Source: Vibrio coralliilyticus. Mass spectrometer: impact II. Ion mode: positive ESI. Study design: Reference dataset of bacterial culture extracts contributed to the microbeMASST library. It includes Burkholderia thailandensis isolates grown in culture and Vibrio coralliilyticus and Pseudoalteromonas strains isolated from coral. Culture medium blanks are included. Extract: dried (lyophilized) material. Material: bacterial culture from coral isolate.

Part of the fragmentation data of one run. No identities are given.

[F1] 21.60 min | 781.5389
```
781.536 10000;
779.521 1433;
641.421 442;
505.294 611;
197.080 253;
115.086 575
```

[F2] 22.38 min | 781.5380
```
781.536 10000;
779.521 282;
201.124 172;
115.086 549
```

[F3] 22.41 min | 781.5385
```
781.535 10000;
779.521 221;
201.124 172;
115.086 447
```

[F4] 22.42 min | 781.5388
```
781.534 10000;
779.515 176;
201.124 126;
115.087 385
```

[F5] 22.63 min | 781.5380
```
781.535 10000;
272.102 120;
201.126 145
```

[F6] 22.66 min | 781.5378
```
781.536 10000;
779.522 259
```

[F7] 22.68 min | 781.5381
```
781.536 10000;
779.520 466;
201.126 122;
115.085 93
```

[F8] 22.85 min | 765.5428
```
765.541 10000;
115.086 538
```

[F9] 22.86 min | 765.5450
```
765.541 10000;
115.087 365
```

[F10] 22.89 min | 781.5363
```
781.535 10000;
779.519 900
```

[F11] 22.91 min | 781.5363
```
781.536 10000;
779.524 753
```

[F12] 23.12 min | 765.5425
```
765.540 10000;
197.080 166
```

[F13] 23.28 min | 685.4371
```
685.435 10000;
547.470 1124;
115.086 2100;
70.065 496
```

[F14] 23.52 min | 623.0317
```
623.032 7781;
540.007 3882;
115.086 10000
```

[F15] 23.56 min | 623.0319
```
623.031 9136;
540.004 2830;
115.086 10000
```

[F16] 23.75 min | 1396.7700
```
1397.266 9170;
1396.763 10000;
1396.260 6572
```

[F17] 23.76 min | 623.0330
```
623.030 10000;
558.018 2102;
540.007 7911;
477.990 3193;
475.996 3649;
455.987 2093;
413.976 2538;
393.971 3108;
331.956 1948;
115.086 2892
```

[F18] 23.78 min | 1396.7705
```
1397.266 9688;
1396.765 10000;
1396.263 6904
```

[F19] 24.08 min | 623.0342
```
623.032 10000;
558.016 2659;
540.007 8338;
477.990 4079;
475.995 3224;
455.988 2339;
415.973 1963;
413.976 2395;
393.970 4351;
331.953 2477
```

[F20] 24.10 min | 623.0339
```
623.032 10000;
558.016 2619;
540.005 7561;
477.989 3884;
475.993 2428;
455.986 2871;
415.973 2066;
413.976 2387;
393.971 3481;
331.954 2271
```

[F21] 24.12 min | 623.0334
```
623.031 10000;
558.016 2821;
540.006 7297;
477.989 3837;
475.992 2691;
455.987 2585;
415.972 2056;
413.976 2313;
393.970 4011;
331.953 2680
```

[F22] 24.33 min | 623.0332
```
623.031 10000;
558.017 2581;
540.006 7467;
477.990 4662;
475.994 2702;
455.989 2398;
415.974 2082;
413.977 2099;
393.969 4247;
331.954 2691
```

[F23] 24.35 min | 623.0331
```
623.032 10000;
558.017 2249;
540.007 7378;
477.990 4282;
475.995 2820;
455.987 3116;
415.973 2547;
413.977 3287;
393.971 4335;
331.954 2575
```

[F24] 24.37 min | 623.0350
```
623.032 10000;
558.017 2731;
540.006 7050;
477.990 3719;
475.994 2700;
455.987 2424;
415.974 1832;
413.977 2015;
393.971 3658;
331.954 2328
```

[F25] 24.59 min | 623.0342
```
623.032 10000;
558.016 2852;
540.006 9291;
477.991 4105;
475.995 3029;
455.989 3277;
415.973 2267;
413.977 2406;
393.971 4202;
331.953 2825
```

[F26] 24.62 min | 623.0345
```
623.031 10000;
558.016 3475;
540.007 7840;
477.990 5198;
475.993 2926;
455.987 3187;
415.972 2556;
413.977 2619;
393.971 4457;
331.953 2393
```

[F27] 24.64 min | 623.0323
```
623.032 10000;
558.015 3000;
540.006 7647;
477.990 4266;
475.994 3432;
455.988 2647;
415.973 2228;
413.978 2683;
393.971 4494;
331.954 2881
```

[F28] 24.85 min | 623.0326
```
623.031 10000;
558.018 3145;
540.007 7481;
477.992 4500;
475.994 3030;
455.989 2532;
415.973 2634;
413.977 2612;
393.971 4050;
331.954 2419
```

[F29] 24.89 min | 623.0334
```
623.031 10000;
558.018 2685;
540.007 7219;
477.991 3948;
475.994 3026;
455.988 2298;
415.974 1829;
413.978 2221;
393.970 3927;
331.954 1961
```

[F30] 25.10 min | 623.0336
```
623.033 8400;
558.018 3327;
540.008 10000;
477.990 5246;
475.997 3529;
455.990 2656;
413.977 2698;
393.971 4917;
331.955 3379;
289.945 2633
```

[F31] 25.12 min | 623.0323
```
623.031 8536;
558.017 3057;
540.007 10000;
477.990 4274;
475.996 3012;
455.989 3189;
415.973 2280;
413.978 2915;
393.971 4503;
331.955 3161
```

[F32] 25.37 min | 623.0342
```
623.030 10000;
558.019 2856;
540.007 7158;
477.988 3360;
475.994 2920;
455.989 2277;
415.972 1910;
413.978 2205;
393.971 3825;
331.954 3190
```

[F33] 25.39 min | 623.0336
```
623.031 10000;
558.017 2864;
540.007 6866;
477.990 3322;
475.994 2719;
455.989 2126;
413.977 2520;
393.971 4235;
351.960 1545;
331.955 2095
```

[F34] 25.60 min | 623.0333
```
623.032 10000;
558.016 4014;
540.005 7752;
477.988 4890;
475.994 3712;
455.987 3652;
415.974 2597;
413.978 2597;
393.972 4785;
331.954 3464
```
